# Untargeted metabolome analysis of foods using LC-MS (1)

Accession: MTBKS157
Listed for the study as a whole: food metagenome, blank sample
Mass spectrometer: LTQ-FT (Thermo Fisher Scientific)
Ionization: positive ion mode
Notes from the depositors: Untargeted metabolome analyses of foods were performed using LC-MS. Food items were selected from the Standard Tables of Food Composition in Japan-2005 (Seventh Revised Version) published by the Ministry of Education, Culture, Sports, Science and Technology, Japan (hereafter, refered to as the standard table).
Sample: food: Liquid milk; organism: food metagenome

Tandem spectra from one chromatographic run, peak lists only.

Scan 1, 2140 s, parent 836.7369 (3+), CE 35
m/z;intensité
1112.963;100
1113.770;23
1920.658;13
1938.902;8
1959.560;6
1967.285;8
1970.339;6
1978.059;10
1995.994;13
1997.660;16

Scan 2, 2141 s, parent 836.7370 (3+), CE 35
m/z;intensité
742.330;6
1112.818;100
1986.118;7

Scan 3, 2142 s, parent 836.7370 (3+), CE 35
m/z;intensité
742.512;5
1112.954;100

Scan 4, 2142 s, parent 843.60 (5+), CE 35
m/z;intensité
958.706;4
983.078;100
983.894;5
1877.412;5
1904.749;6
1951.347;5
1967.169;4
1984.131;5
1985.018;7
1997.179;8

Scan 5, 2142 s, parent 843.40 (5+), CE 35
m/z;intensité
786.621;5
806.562;3
983.032;96
1007.729;7
1961.499;7
1983.764;18
1988.243;14
1992.607;4
1995.539;14
1997.579;100

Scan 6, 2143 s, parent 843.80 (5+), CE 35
m/z;intensité
983.128;100
983.801;37
1904.369;33
1951.749;88
1960.811;30
1964.201;37
1972.140;35
1986.758;33
1988.061;25
1989.285;31

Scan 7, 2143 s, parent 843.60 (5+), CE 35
m/z;intensité
983.111;100
1007.760;11
1878.615;11
1892.368;10
1910.086;11
1964.438;12
1966.479;24
1970.102;36
1976.357;11
1991.501;48

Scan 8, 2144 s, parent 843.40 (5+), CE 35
m/z;intensité
786.604;6
958.491;5
983.024;100
984.196;4
1007.784;8
1886.303;3
1898.255;7
1968.949;3
1996.970;5
1998.272;8

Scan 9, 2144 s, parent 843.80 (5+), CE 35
m/z;intensité
983.130;100
1007.931;7
1897.562;6
1908.880;7
1911.048;22
1920.193;27
1926.770;12
1969.239;16
1975.246;17
1995.224;10

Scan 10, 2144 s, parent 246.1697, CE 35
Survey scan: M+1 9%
m/z;intensité
84.890;27
187.002;100

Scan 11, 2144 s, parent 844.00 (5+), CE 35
m/z;intensité
958.686;4
983.231;100
1007.906;7

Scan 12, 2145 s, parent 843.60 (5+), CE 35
m/z;intensité
958.578;5
983.109;100
1008.053;6
1863.111;7
1918.973;7
1946.064;18
1956.967;4
1989.141;4
1995.891;32

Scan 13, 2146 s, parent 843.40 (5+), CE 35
m/z;intensité
806.466;5
958.396;5
983.033;100
983.944;7
1007.830;7
1857.013;25
1978.011;4
1984.391;7
1987.806;3
1990.525;4

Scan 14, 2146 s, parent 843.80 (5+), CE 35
m/z;intensité
786.913;6
958.565;5
983.197;100
984.094;3
1909.517;5
1941.119;6
1949.453;4
1954.636;7
1961.369;4
1994.611;8

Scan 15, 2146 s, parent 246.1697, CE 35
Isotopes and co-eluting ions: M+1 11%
m/z;intensité
186.999;100

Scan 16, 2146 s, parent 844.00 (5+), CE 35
m/z;intensité
787.001;3
983.252;100
1008.140;7
1862.135;9
1875.816;14
1975.852;6
1982.776;3
1991.652;7

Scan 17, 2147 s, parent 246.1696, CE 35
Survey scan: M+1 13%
m/z;intensité
84.923;37
186.985;100

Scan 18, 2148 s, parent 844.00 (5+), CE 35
m/z;intensité
786.885;3
958.830;4
983.274;100
1008.070;9
1906.821;4
1946.230;4
1965.318;4
1982.029;4

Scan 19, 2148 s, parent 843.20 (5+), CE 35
m/z;intensité
958.463;5
982.860;100
983.556;8
1939.331;7
1961.458;8
1962.950;19
1974.313;14
1977.520;5
1983.074;6
1998.939;11

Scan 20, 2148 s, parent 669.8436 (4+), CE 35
m/z;intensité
641.421;38
645.717;100
691.067;12
740.246;19
850.523;19
1892.301;11
1948.837;13
1952.431;11
1989.777;23
1999.892;9

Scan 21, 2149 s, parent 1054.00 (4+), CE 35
m/z;intensité
983.073;17
1277.502;12
1304.428;7
1310.256;100
1952.837;19
1965.750;19
1966.394;34
1976.369;6
1981.650;9
1994.510;13

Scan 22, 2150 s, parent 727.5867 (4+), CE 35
m/z;intensité
684.724;40
796.452;25
857.522;26
868.836;35
1972.825;45
1985.582;26
1986.577;100
1991.983;44
1994.931;39
1996.640;76

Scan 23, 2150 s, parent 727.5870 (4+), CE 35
m/z;intensité
684.683;89
796.346;49
857.441;54
868.750;92
873.867;43
1026.280;42
1137.460;45
1932.866;43
1981.326;77
1997.024;100

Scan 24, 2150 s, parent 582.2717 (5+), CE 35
m/z;intensité
522.422;32
569.290;13
597.438;26
653.526;12
758.591;100
796.337;32
1889.638;20
1983.501;20
1985.269;47
1989.269;18

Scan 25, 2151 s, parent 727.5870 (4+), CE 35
m/z;intensité
429.429;45
684.588;100
758.577;39
796.261;58
825.228;39
857.438;67
868.669;87
977.818;56
1026.181;51
1137.336;48

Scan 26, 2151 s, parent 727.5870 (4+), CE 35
m/z;intensité
522.239;35
678.771;28
684.701;100
796.312;40
857.504;49
868.687;64
1960.533;47
1967.752;37
1988.200;27
1992.008;50

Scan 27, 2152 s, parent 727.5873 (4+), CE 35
m/z;intensité
429.433;43
522.373;47
684.672;100
857.485;76
868.680;98
1026.695;53
1137.279;76
1928.483;85
1947.763;81
1990.906;51

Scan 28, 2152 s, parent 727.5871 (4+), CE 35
m/z;intensité
684.387;53
685.025;51
857.487;61
869.252;47
977.793;46
1026.291;52
1953.361;51
1963.181;100
1966.428;57
1990.403;51

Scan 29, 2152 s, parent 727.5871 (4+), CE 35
m/z;intensité
522.403;66
684.674;100
796.428;88
857.456;64
868.644;70
1026.452;63
1896.445;61
1927.290;59
1970.262;75
1980.870;51

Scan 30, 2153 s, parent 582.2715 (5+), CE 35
m/z;intensité
522.533;19
569.334;18
739.790;18
758.777;77
796.319;26
1796.004;24
1892.619;83
1983.696;19
1996.678;73
1998.984;100

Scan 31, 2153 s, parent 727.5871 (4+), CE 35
m/z;intensité
522.375;52
684.624;71
758.887;53
796.485;54
857.505;57
868.474;53
869.280;66
1026.319;54
1137.370;42
1990.681;100

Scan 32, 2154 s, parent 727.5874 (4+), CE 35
m/z;intensité
684.608;91
758.692;42
760.820;63
796.478;55
857.416;50
868.731;100
934.232;41
1026.312;59
1137.437;55
1954.026;44

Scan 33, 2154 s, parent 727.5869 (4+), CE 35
m/z;intensité
522.396;13
684.707;17
857.610;15
869.118;16
1770.406;15
1937.673;15
1940.352;100
1963.221;14
1970.936;65
1992.179;30

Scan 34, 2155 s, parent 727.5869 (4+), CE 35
m/z;intensité
587.018;34
684.633;100
758.617;33
796.361;39
857.511;63
868.684;85
934.252;35
977.821;39
1026.335;48
1137.382;61

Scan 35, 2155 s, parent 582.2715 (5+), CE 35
m/z;intensité
522.414;21
569.181;16
597.691;22
653.800;13
752.611;17
758.756;100
796.427;31
1953.136;38
1959.098;17
1979.672;99

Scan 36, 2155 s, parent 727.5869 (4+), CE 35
m/z;intensité
522.356;26
684.680;56
758.638;23
857.578;32
868.738;35
1026.347;25
1137.432;22
1919.842;53
1973.332;100
1980.495;51

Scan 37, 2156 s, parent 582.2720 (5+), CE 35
m/z;intensité
522.351;17
752.853;17
758.737;82
796.417;25
1871.416;31
1939.969;8
1973.569;100
1982.344;18
1989.674;9
1992.022;11

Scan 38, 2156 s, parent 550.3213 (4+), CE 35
m/z;intensité
517.897;28
541.685;47
615.991;100
638.220;28
653.179;35
1915.082;45
1960.923;30
1968.269;32
1990.665;71
1993.197;67

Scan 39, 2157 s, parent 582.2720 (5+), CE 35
m/z;intensité
739.504;20
758.489;100
796.139;20
1845.696;26
1868.953;20
1961.730;89
1977.834;20
1981.589;47
1985.591;22
1992.145;20

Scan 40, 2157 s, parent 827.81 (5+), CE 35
m/z;intensité
770.694;21
938.666;5
963.152;100
964.363;4
987.870;7
1870.861;10
1956.329;7
1959.893;9
1978.606;6
1990.998;13

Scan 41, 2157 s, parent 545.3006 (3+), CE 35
m/z;intensité
508.906;12
517.408;36
518.039;12
524.554;15
530.498;27
533.955;69
697.206;73
744.471;13
752.187;25
753.713;100

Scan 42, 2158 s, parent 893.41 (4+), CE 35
m/z;intensité
860.309;51
862.801;85
864.521;99
867.361;91
869.103;95
1079.487;47
1947.166;100
1961.537;49
1980.122;87
1983.375;95

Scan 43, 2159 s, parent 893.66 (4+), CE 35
m/z;intensité
839.449;26
860.238;37
862.844;71
864.731;94
867.400;100
869.110;81
880.529;44
1079.567;47
1107.407;32
1948.501;51

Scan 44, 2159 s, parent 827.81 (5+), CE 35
m/z;intensité
770.329;9
771.055;6
963.188;100
964.417;6
1831.371;4
1857.254;11
1862.552;7
1959.899;6
1980.165;5
1981.141;16

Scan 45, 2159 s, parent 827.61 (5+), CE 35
m/z;intensité
770.621;16
790.535;4
963.122;100
988.008;6
1949.957;5
1987.698;10
1990.033;4

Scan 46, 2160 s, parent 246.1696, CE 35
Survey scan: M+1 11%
m/z;intensité
85.910;16
186.985;44
188.029;100

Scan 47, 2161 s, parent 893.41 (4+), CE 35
m/z;intensité
830.777;21
839.542;22
860.187;39
862.816;69
864.619;71
867.239;100
868.970;83
1079.567;35
1107.001;23
1113.405;28

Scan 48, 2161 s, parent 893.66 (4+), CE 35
m/z;intensité
839.616;31
860.233;54
862.899;86
864.745;88
867.340;100
869.084;95
880.416;45
1079.581;39
1113.265;35
1993.267;43

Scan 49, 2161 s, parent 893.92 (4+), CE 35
m/z;intensité
842.851;19
860.460;40
862.868;86
864.965;50
867.398;100
869.192;68
880.289;37
1079.620;41
1107.321;25
1906.028;20

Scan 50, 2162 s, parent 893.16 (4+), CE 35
m/z;intensité
862.776;50
864.501;47
867.181;43
868.886;26
880.297;19
1972.129;12
1990.409;25
1993.452;13
1995.401;30
1998.021;100

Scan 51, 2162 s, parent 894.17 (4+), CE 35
m/z;intensité
839.624;31
842.971;24
860.339;43
862.915;97
864.586;62
867.514;97
869.119;100
880.692;28
1079.892;27
1107.557;49

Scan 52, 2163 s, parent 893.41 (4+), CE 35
m/z;intensité
860.363;38
862.829;100
864.641;58
867.189;98
869.019;85
880.432;49
1079.636;34
1107.283;37
1113.198;41
1155.998;41

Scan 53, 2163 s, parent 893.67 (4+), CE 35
m/z;intensité
839.520;34
860.133;31
862.800;86
864.775;84
867.336;100
869.110;90
880.483;48
1107.229;37
1113.299;45
1980.667;66

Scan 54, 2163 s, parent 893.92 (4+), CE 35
m/z;intensité
839.778;49
862.895;82
864.779;78
867.287;95
869.153;100
1079.760;40
1107.462;48
1945.399;63
1955.099;59
1970.144;43

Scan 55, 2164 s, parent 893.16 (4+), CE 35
m/z;intensité
839.405;25
860.160;52
862.826;53
864.471;69
867.211;100
868.955;52
880.205;66
1079.445;41
1107.089;37
1954.889;28

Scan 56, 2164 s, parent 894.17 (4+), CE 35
m/z;intensité
839.629;30
860.391;47
862.743;41
864.738;78
867.459;100
869.196;81
880.373;45
1079.565;30
1977.141;59
1998.942;75

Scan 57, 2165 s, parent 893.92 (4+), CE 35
m/z;intensité
839.584;32
860.322;35
862.835;59
864.810;49
867.362;100
869.101;71
880.322;35
1079.808;34
1113.691;33
1940.417;27

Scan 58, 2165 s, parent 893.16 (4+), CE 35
m/z;intensité
860.285;35
862.827;66
864.440;62
867.198;100
868.830;87
880.222;39
1079.483;36
1107.203;28
1113.150;35
1951.063;27

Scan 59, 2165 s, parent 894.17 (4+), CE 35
m/z;intensité
839.541;26
860.221;48
862.853;61
863.503;28
864.768;100
867.435;88
869.328;91
880.601;38
1113.598;29
1998.092;39

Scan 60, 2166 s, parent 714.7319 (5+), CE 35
m/z;intensité
690.358;18
691.893;27
694.039;35
700.946;15
704.648;65
867.347;30
1966.311;28
1985.082;20
1986.857;100
1989.359;16
